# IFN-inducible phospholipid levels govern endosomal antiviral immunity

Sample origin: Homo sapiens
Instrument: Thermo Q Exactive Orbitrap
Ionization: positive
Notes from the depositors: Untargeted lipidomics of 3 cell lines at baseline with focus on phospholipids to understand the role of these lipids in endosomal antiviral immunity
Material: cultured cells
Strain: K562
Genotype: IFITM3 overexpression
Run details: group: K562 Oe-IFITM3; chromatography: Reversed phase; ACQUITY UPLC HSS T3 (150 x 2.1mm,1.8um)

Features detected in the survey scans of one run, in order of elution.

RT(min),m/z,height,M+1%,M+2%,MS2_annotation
13.44,192.0415,1.3e5,-,-,
13.44,157.0144,1.3e5,-,-,
13.44,192.0073,1.2e5,-,-,
13.44,171.1855,1.2e5,-,-,
13.44,214.0484,1.1e5,-,-,
13.44,185.2012,1.1e5,-,-,
13.44,257.0042,1.1e5,-,-,
13.44,258.0884,1.1e5,-,-,
13.44,173.0219,1.1e5,-,-,
13.44,177.0440,1.1e5,-,-,
13.44,156.0065,1.1e5,-,-,
13.44,347.3631,1.1e5,22,-,
13.44,258.0019,1.0e5,-,-,
13.44,175.9989,1.0e5,-,-,
13.44,368.4249,1.0e5,28,-,
13.44,250.2511,1.0e5,-,-,
13.44,226.0537,1.0e5,-,-,
13.44,175.0287,1.0e5,-,-,
13.44,232.0731,9.9e4,-,-,
13.44,216.0278,9.8e4,-,-,
13.46,235.2379,2.0e7,13,1,
13.46,132.1383,1.7e7,0,-,C7H18NO+
13.46,133.1416,1.4e6,3,-,
13.46,204.9950,5.4e5,7,57,
13.46,248.0652,5.0e5,5,38,
13.46,159.0189,4.8e5,4,37,
13.46,224.0259,4.5e5,-,-,
13.46,226.0227,2.8e5,-,-,
13.46,208.9907,2.1e5,-,-,
13.46,223.0055,2.1e5,-,-,
13.46,231.0387,2.0e5,-,-,
13.46,186.9953,1.9e5,-,-,
13.46,338.1608,1.9e5,-,-,
13.46,158.9724,1.7e5,-,-,
13.46,228.0216,1.6e5,-,-,
13.46,238.0607,1.4e5,-,-,
13.46,211.0123,1.3e5,-,-,
13.46,455.2760,1.2e5,-,-,
13.46,237.0404,1.2e5,-,-,
13.46,163.9683,1.2e5,-,-,
13.46,162.1488,1.1e5,-,-,
13.46,324.1452,1.1e5,-,-,
13.46,242.0362,1.0e5,-,-,
13.46,352.1766,9.9e4,-,-,
13.46,199.9991,1.4e6,6,2,
13.46,139.9879,1.0e6,4,41,
13.46,219.0302,8.8e5,-,-,
13.46,200.0593,7.5e5,8,-,
13.46,219.0904,4.6e5,8,-,
13.46,268.9983,2.5e5,10,-,
13.46,281.9518,2.5e5,-,-,
13.46,218.0099,2.5e5,-,-,
13.46,262.9814,2.4e5,-,-,
13.46,181.0144,1.9e5,-,-,
13.46,260.1169,1.5e5,-,-,
13.46,217.1112,1.4e5,-,-,
13.46,286.9480,1.4e5,-,-,
13.46,220.0278,1.2e5,-,-,
13.46,363.9546,1.1e5,-,-,
13.46,240.9754,1.1e5,-,-,
13.46,279.1478,1.1e5,-,-,
13.46,344.9843,1.0e5,-,-,
13.46,140.9956,9.9e4,-,-,
13.49,199.0012,9.3e5,6,42,
13.49,218.0323,2.8e5,-,-,
13.49,280.9541,2.2e5,-,-,
13.49,181.0283,2.1e5,-,-,
13.49,241.0358,1.8e5,-,-,
13.49,200.0957,1.8e5,-,-,
13.49,236.2356,1.5e5,-,-,
13.49,218.0700,1.3e5,-,-,
13.49,219.1267,1.2e5,-,-,
13.49,217.0118,1.1e5,-,-,
13.49,203.1128,1.0e5,-,-,
13.49,362.9568,9.8e4,-,-,
13.49,221.2223,1.0e7,12,-,
13.49,207.2067,1.9e6,11,-,
13.49,235.2503,1.5e5,-,-,
13.49,140.1046,1.4e5,-,-,
13.51,164.9205,4.8e5,-,-,
13.52,277.1757,2.2e5,11,-,
13.52,193.1911,2.1e5,-,-,
13.52,142.9385,1.7e5,-,-,
13.52,179.1754,1.5e5,-,-,
13.55,128.9536,3.0e5,-,-,
13.58,234.9179,1.1e5,-,-,
13.64,146.1652,8.2e5,8,-,C7H20N3+
13.69,170.1540,5.7e5,-,-,
13.78,164.9301,2.4e5,-,-,
13.97,170.1540,4.0e5,-,-,
14.09,170.1540,3.9e5,-,-,
14.16,170.1540,3.8e5,-,-,
14.16,153.1387,2.7e5,-,-,C9H17N2+
14.39,170.1540,4.3e5,-,-,
14.73,155.1544,4.6e5,-,-,
